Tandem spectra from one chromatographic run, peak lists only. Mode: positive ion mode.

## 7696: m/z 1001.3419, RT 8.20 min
strong (>30%): 1001.346
medium (5-30%): 245.144 304.044 960.933
weak (<5%): 104.041 140.983 162.151 217.148 244.100 287.151

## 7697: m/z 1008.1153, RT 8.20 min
strong (>30%): 325.126 487.185 649.242 1001.346 1001.555
medium (5-30%): 287.161 811.322 988.562 1001.150 1001.751

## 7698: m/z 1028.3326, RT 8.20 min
strong (>30%): 981.914 982.086 988.535 993.154 993.362 993.552 993.765 1005.535 1008.131 1028.342

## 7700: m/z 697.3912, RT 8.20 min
strong (>30%): 70.070 84.052 86.100 102.058 129.106 136.069 148.068 251.150 260.141 402.950

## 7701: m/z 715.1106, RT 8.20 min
strong (>30%): 86.096 106.056 129.106 567.278 585.290 655.779 655.981 657.966 663.359 663.554

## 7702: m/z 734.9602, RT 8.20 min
strong (>30%): 70.065 88.042 102.063 106.051 159.077 655.578 655.794 655.981 715.385 715.528

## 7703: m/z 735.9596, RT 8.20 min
strong (>30%): 70.065 217.092 330.181 564.099 610.366 610.637 724.904
medium (5-30%): 86.101 184.081 185.097

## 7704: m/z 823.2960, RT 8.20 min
strong (>30%): 823.299
medium (5-30%): 86.097 169.103 564.597 592.328 610.366 694.953 751.806 813.169 813.850

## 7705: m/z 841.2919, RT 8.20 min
strong (>30%): 823.469 823.634
medium (5-30%): 823.299 823.795 838.124 838.291 838.621 841.280
weak (<5%): 129.106 804.053

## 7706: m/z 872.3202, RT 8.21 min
strong (>30%): 86.099 204.098 221.132 823.622 838.128 841.130 841.305 841.464 841.631 872.329

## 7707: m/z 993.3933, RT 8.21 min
strong (>30%): 990.268 990.471
medium (5-30%): 989.755 990.626

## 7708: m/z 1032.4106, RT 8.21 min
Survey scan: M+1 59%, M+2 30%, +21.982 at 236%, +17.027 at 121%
strong (>30%): 993.348 993.548 993.751
medium (5-30%): 222.103 325.119 384.166 870.359 993.960 1014.405 1032.402

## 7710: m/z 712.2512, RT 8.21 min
strong (>30%): 60.046 70.065 86.097 102.059 106.056 120.090 187.083
medium (5-30%): 84.048 87.101 129.109

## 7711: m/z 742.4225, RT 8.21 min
strong (>30%): 659.162 709.544 711.957 712.437 742.425
medium (5-30%): 86.100 102.057 155.087 157.106 177.006

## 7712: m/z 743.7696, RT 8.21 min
strong (>30%): 70.067 508.022 604.052 622.077
medium (5-30%): 69.048 106.064 136.069 232.094 428.050 674.356

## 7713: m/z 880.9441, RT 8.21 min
strong (>30%): 204.102 299.145 420.218 604.056 743.601 743.927 744.107 828.128 828.456 835.611

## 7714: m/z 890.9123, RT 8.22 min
strong (>30%): 322.996 385.668 420.760 488.423 501.240 691.404 709.813 769.963 828.120 864.609

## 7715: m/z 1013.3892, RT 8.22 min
strong (>30%): 993.556 993.742
medium (5-30%): 828.133 828.606 856.129 890.704 891.111 993.955 994.167 1010.143

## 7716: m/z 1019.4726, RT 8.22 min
strong (>30%): 993.746 1013.371 1019.478
medium (5-30%): 148.832 184.075 683.379 853.676 890.927 993.560 993.941

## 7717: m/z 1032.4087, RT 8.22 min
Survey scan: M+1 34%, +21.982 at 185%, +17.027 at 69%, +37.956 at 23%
strong (>30%): 204.092 222.105 325.126 384.160 870.350 1014.400 1032.406
medium (5-30%): 546.225 690.274 852.330

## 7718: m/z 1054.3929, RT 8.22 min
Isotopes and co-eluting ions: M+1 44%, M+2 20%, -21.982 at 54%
strong (>30%): 1054.382
weak (<5%): 175.122 222.115 357.161 384.171 410.198 528.199 993.348 1032.438 1051.135

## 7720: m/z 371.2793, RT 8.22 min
strong (>30%): 84.080 111.048 129.064 197.171 371.282
medium (5-30%): 41.004 70.068 71.052 101.070 120.100

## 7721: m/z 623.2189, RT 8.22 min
strong (>30%): 60.046 70.068 71.078 84.049 86.096 102.057 106.056 116.083 240.142 514.275

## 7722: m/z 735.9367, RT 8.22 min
strong (>30%): 70.065 610.126
medium (5-30%): 86.099 169.143 197.141 217.088 330.178 610.376 610.626 724.896

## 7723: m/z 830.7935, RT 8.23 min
strong (>30%): 813.501 830.796
medium (5-30%): 466.235 610.119 610.379 610.629 752.125 807.168 813.176 813.834

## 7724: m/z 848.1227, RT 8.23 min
strong (>30%): 72.081 86.097 828.238 830.622 830.804 830.962 831.116 831.456 831.622 831.951

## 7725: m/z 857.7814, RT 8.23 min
strong (>30%): 828.124 828.286 828.456 828.626 828.788
medium (5-30%): 204.098 827.870 828.962 830.954 831.789

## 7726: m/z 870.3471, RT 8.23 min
strong (>30%): 828.286
medium (5-30%): 204.092 222.109 384.174 690.288 708.283 828.137 828.468 828.622 828.792

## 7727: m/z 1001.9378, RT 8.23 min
strong (>30%): 217.152 245.142 680.197 828.137 828.294 828.626 994.158 1001.946
medium (5-30%): 122.989 207.040

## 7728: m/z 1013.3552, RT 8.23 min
strong (>30%): 993.551 993.751 993.955 994.163
medium (5-30%): 376.047 986.247 1001.719 1001.941 1002.142 1002.333

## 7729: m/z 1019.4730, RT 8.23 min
strong (>30%): 993.542 1013.322 1019.473
medium (5-30%): 133.020 993.755 993.959 994.358 994.823 1009.924 1013.438

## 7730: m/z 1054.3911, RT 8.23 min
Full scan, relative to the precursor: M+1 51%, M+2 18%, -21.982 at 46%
strong (>30%): 1054.391
weak (<5%): 367.156 633.369 805.496 979.743 995.524 1000.145 1010.474 1019.473 1026.098

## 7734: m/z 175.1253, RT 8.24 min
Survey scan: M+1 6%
strong (>30%): 70.067
medium (5-30%): 60.057
weak (<5%): 116.074 130.101

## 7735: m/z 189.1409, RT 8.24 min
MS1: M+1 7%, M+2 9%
strong (>30%): 70.067 84.082
medium (5-30%): 60.058 86.099 144.115
weak (<5%): 67.058 85.067 106.910 116.074 130.096

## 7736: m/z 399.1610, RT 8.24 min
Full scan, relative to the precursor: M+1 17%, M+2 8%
strong (>30%): 97.031 102.058 136.065 250.105
medium (5-30%): 145.038 298.109
weak (<5%): 56.051 61.012 69.035 74.062

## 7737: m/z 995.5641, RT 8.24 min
strong (>30%): 995.556
medium (5-30%): 136.070 250.098 264.100
weak (<5%): 97.034 102.055 146.989 147.131 308.333 678.975

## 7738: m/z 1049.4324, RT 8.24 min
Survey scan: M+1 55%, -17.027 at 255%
strong (>30%): 222.107 384.158 546.216 708.291 852.339 870.343 995.365 995.738 1014.388 1032.394

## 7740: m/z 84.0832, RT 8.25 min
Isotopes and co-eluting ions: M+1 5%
strong (>30%): 56.050
medium (5-30%): 41.040 42.035 55.056 67.060 68.050 69.060 84.083
weak (<5%): 43.024 46.032

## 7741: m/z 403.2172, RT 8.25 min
strong (>30%): 187.116 258.188 305.032 332.140 403.221
medium (5-30%): 70.065 147.117 251.106 256.907 359.231

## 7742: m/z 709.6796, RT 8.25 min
strong (>30%): 106.053 655.571 655.769 655.978 656.176 661.373 661.569 707.252 707.532
medium (5-30%): 707.394

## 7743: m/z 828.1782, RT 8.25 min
strong (>30%): 810.438 810.626 810.786 810.951 825.127 825.285 825.458 825.745 826.460
medium (5-30%): 825.895

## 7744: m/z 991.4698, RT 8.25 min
strong (>30%): 827.952 828.130 828.291 828.465 828.627
medium (5-30%): 991.476
weak (<5%): 147.117 825.454 827.794 828.805

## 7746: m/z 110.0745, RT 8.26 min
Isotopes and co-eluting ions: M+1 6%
strong (>30%): 56.050 66.035 83.063 93.049
medium (5-30%): 43.041 49.061 54.035 69.050 81.046 82.057

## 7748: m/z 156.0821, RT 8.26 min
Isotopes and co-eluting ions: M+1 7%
strong (>30%): 83.063 93.047 110.075
medium (5-30%): 56.051 81.046 82.054 95.062
weak (<5%): 66.035 68.052 84.083

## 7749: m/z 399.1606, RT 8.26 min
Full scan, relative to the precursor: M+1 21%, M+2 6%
strong (>30%): 97.030 102.056 136.065 250.103
medium (5-30%): 56.050 93.047 110.075 298.102
weak (<5%): 61.012 83.062

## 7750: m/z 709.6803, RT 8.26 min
strong (>30%): 106.051 655.575 655.776 655.978 661.370 661.576 707.390
medium (5-30%): 60.044 635.348 707.528

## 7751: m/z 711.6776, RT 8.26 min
strong (>30%): 70.068 86.098 106.054 655.571 655.776 655.981 661.370 661.572 707.390
medium (5-30%): 44.049

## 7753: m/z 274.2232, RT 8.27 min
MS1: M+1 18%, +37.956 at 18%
strong (>30%): 44.053 74.061 81.024 100.037 102.062 112.116 115.088 144.104 200.134 274.224

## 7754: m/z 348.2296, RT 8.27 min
strong (>30%): 136.065
medium (5-30%): 97.027
weak (<5%): 98.986

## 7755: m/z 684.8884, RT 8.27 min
strong (>30%): 97.034 136.067 148.061 314.197 430.100
medium (5-30%): 44.049 70.070 86.095 87.053 129.103

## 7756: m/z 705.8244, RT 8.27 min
strong (>30%): 86.099 106.054 443.707 631.327 655.567 655.776 656.187 657.966 661.366 663.714

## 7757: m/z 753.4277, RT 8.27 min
strong (>30%): 706.109 753.422
medium (5-30%): 70.067 148.065 167.919 217.144 244.138 661.764 685.225 706.262

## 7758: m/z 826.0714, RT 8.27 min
strong (>30%): 86.098 177.013 179.135 184.081 195.087 705.978 706.116 753.225 753.437 753.623

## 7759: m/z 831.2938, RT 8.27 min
strong (>30%): 84.046 147.121 152.866 217.088 659.412 705.959 768.997 788.390 795.850 826.464

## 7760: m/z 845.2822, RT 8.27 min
strong (>30%): 831.616 831.786
medium (5-30%): 229.926 436.181 606.041 828.801 831.121 831.291 831.470 831.948

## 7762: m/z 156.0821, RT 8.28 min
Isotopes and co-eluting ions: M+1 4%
strong (>30%): 83.063 93.047 110.075
medium (5-30%): 56.050 81.047 82.054 95.062
weak (<5%): 66.035 68.050

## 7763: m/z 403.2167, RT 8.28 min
strong (>30%): 93.049 110.073 258.191 332.140
medium (5-30%): 82.054 83.063 187.112 287.013 305.038 403.213

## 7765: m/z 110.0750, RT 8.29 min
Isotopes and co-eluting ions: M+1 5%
strong (>30%): 82.058 83.063 93.046
medium (5-30%): 41.028 54.036 56.051 66.035 69.047 81.047 110.072

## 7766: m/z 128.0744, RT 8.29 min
strong (>30%): 55.054 82.067
medium (5-30%): 53.041 54.037 69.056 81.090 110.079
weak (<5%): 43.030 47.016 67.042

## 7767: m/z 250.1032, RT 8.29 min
strong (>30%): 48.976 70.062 73.016 76.027 82.068 84.048 97.029 112.022 136.077 186.123

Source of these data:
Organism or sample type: Homo sapiens
Acquired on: ABI Sciex 6600 TripleTOF
Sample: genotype: YEATS5 knockdown; strain: MCF-7; material: breast cancer cells; sample source: MCF-7 cell; chromatography: Reversed phase; ACQUITY UPLC BEH Amide (100 x 2.1mm,1.7um)
Project: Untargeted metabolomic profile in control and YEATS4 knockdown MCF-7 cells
